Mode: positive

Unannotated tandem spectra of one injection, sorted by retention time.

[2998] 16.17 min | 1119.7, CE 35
[750.8,28.9], [956.3,61.7], [961.8,53.5], [1021.1,36.8], [1087.8,100.0]

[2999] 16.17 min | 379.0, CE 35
[310.0,33.1], [311.0,100.0]

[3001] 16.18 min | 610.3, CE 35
[195.1,15.5], [236.2,5.9], [365.2,13.4], [366.2,5.0], [368.1,13.1], [397.2,94.4], [398.2,35.6], [436.2,14.3], [448.2,100.0], [449.2,30.7], [577.2,19.3], [578.3,13.9]

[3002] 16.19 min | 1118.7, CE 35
[1054.2,10.7], [1087.1,100.0], [1101.0,34.9]

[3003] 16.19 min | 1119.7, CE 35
[782.7,100.0], [894.2,69.7], [1073.8,46.3], [1087.3,19.9]

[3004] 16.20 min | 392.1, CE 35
[245.1,100.0], [263.0,12.8], [317.2,5.1], [374.1,4.7]

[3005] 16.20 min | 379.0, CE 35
[310.1,38.4], [311.0,100.0]

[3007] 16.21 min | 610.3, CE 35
[195.1,13.6], [236.2,6.8], [365.3,11.8], [366.2,4.2], [368.1,10.4], [397.2,100.0], [398.3,26.3], [436.1,12.8], [448.2,97.4], [449.2,25.5], [577.2,22.1], [578.3,9.1]

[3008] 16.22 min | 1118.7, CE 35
[682.0,12.7], [816.1,14.1], [1052.1,100.0], [1100.9,37.9]

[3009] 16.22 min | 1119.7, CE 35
[586.7,38.1], [877.6,12.6], [944.5,9.4], [963.1,42.4], [1076.8,40.0], [1088.8,100.0]

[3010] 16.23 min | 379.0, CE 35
[310.0,31.4], [311.0,100.0]

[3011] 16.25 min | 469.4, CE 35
[156.1,11.2], [195.6,10.3], [283.4,10.0], [306.3,24.1], [312.5,12.2], [318.2,27.5], [320.4,17.4], [325.2,35.0], [327.3,21.7], [338.0,12.2], [346.2,46.9], [348.1,56.1], [349.1,53.0], [350.8,28.4], [352.5,16.9], [363.6,25.3], [365.9,68.2], [387.0,15.8], [388.6,25.6], [395.2,15.1], [396.2,14.0], [406.7,20.4], [415.0,54.2], [422.9,46.4], [432.9,19.5], [435.3,35.1], [438.3,18.0], [441.3,31.6], [443.2,19.0], [447.8,61.3], [450.0,14.8], [450.8,100.0], [451.6,69.1], [452.6,34.6], [453.4,39.3], [455.4,60.2]

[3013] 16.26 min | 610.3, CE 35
[195.1,13.3], [236.2,7.5], [365.2,10.4], [366.3,4.9], [368.1,10.9], [397.3,100.0], [398.4,24.6], [436.1,10.2], [448.2,98.4], [449.3,29.0], [577.3,21.5], [578.4,10.2]

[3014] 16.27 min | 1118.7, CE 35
[650.8,100.0], [666.2,33.3], [1008.5,93.3], [1090.7,51.1]

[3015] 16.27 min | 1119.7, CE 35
[762.3,79.7], [939.5,100.0], [1101.5,79.7]

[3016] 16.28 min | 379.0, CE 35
[310.0,31.3], [311.0,100.0]

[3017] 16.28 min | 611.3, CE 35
[195.1,14.3], [196.2,5.9], [236.2,7.0], [365.4,6.9], [366.3,10.9], [368.2,5.7], [369.3,9.9], [397.2,39.3], [398.3,100.0], [399.3,15.5], [436.2,6.3], [437.3,13.0], [448.2,41.7], [449.2,97.7], [450.2,16.7], [578.3,34.7], [579.3,7.8]

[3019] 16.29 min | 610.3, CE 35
[195.1,15.7], [236.2,6.2], [365.2,13.0], [366.3,6.8], [368.2,10.2], [369.2,5.3], [397.2,95.3], [398.3,45.2], [436.2,15.5], [437.3,6.1], [448.2,100.0], [449.3,43.0], [577.3,21.1], [578.3,16.7]

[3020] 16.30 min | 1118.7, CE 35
[853.9,100.0], [920.6,39.8], [962.6,9.9], [1054.5,16.9], [1074.4,86.0], [1100.3,13.9]

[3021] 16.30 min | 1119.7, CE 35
[796.4,44.1], [962.3,89.7], [965.3,78.3], [1019.6,30.7], [1078.7,44.0], [1087.1,100.0], [1104.1,44.1]

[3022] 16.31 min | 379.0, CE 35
[310.0,29.4], [311.0,100.0]

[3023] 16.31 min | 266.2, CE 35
[166.0,8.7], [167.0,7.0], [202.1,49.5], [238.0,100.0], [238.9,4.0], [248.1,9.6], [249.0,8.6], [250.0,4.8], [251.1,20.1]

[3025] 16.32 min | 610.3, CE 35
[195.1,14.7], [236.1,6.6], [365.3,12.4], [366.3,5.3], [368.2,10.8], [397.2,98.2], [398.3,31.7], [436.1,14.7], [448.2,100.0], [449.2,34.1], [577.3,21.1], [578.3,11.5]

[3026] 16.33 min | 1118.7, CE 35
[647.2,16.8], [664.2,100.0], [765.2,47.3], [998.1,19.3]

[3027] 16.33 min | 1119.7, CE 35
[876.6,58.0], [962.8,100.0], [968.2,73.1], [1073.7,55.5]

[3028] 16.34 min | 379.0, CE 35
[310.0,33.3], [311.0,100.0]

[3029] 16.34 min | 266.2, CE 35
[138.0,5.0], [166.0,5.5], [166.9,7.0], [175.0,4.1], [179.0,5.7], [202.1,49.6], [203.1,4.4], [220.3,4.4], [223.1,8.9], [238.0,100.0], [239.1,4.3], [248.0,7.6], [249.0,5.7], [250.1,13.1], [251.1,13.4]

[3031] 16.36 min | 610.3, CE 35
[195.1,13.6], [236.2,6.6], [365.2,12.0], [366.4,5.1], [368.2,12.0], [397.3,100.0], [398.3,25.2], [436.1,16.1], [448.2,95.5], [449.2,25.6], [577.3,22.9], [578.3,9.1]

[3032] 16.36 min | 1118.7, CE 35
[373.2,33.6], [703.4,60.3], [794.1,26.4], [1047.2,28.2], [1100.2,100.0]

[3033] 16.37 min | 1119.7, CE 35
[1009.6,100.0], [1089.0,90.7]

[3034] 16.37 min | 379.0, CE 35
[310.0,29.9], [311.0,100.0]

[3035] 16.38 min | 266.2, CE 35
[166.1,13.3], [167.0,9.1], [174.1,10.1], [195.1,7.3], [197.0,4.5], [202.1,55.2], [220.8,4.1], [222.1,7.3], [237.9,100.0], [238.9,8.5], [248.1,6.0], [249.1,5.1], [250.1,9.7], [251.0,16.1]

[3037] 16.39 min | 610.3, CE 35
[195.1,14.1], [236.2,6.6], [365.2,12.3], [366.2,4.3], [368.2,10.8], [397.2,100.0], [398.2,25.7], [436.1,13.5], [448.2,99.2], [449.2,24.8], [577.3,21.9], [578.3,9.6]

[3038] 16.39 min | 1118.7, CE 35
[540.3,100.0]

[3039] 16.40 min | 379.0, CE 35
[310.1,40.3], [311.0,100.0]

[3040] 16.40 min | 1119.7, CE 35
[433.4,100.0], [1067.4,44.7]

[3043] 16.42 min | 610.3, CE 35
[195.1,15.4], [236.2,7.5], [365.3,11.4], [366.3,5.2], [368.2,11.1], [397.2,100.0], [398.3,28.9], [436.1,13.3], [448.2,94.7], [449.2,26.2], [577.3,20.0], [578.4,9.8]

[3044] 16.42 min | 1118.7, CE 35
[505.5,19.1], [962.7,100.0]

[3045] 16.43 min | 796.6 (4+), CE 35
[490.3,36.7], [601.2,18.2], [619.3,46.6], [654.4,21.4], [690.4,61.2], [691.4,27.5], [719.1,53.7], [725.4,21.5], [731.6,44.6], [758.1,18.7], [759.3,26.2], [759.9,37.2], [762.4,28.3], [768.0,33.5], [768.6,100.0], [774.2,37.2], [775.0,16.1], [777.4,48.0], [778.6,16.6], [785.4,19.8], [825.7,29.4], [856.1,28.0], [864.4,85.5], [865.4,25.5], [874.6,16.1], [887.2,17.1], [899.1,59.4], [904.6,17.4], [921.7,19.9], [932.3,17.7], [938.2,21.1], [966.1,19.6], [975.2,20.4], [993.5,42.0], [994.5,28.9], [1122.6,16.2]

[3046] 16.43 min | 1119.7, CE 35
[682.6,100.0], [691.0,37.8], [987.8,62.7], [1036.9,96.3]
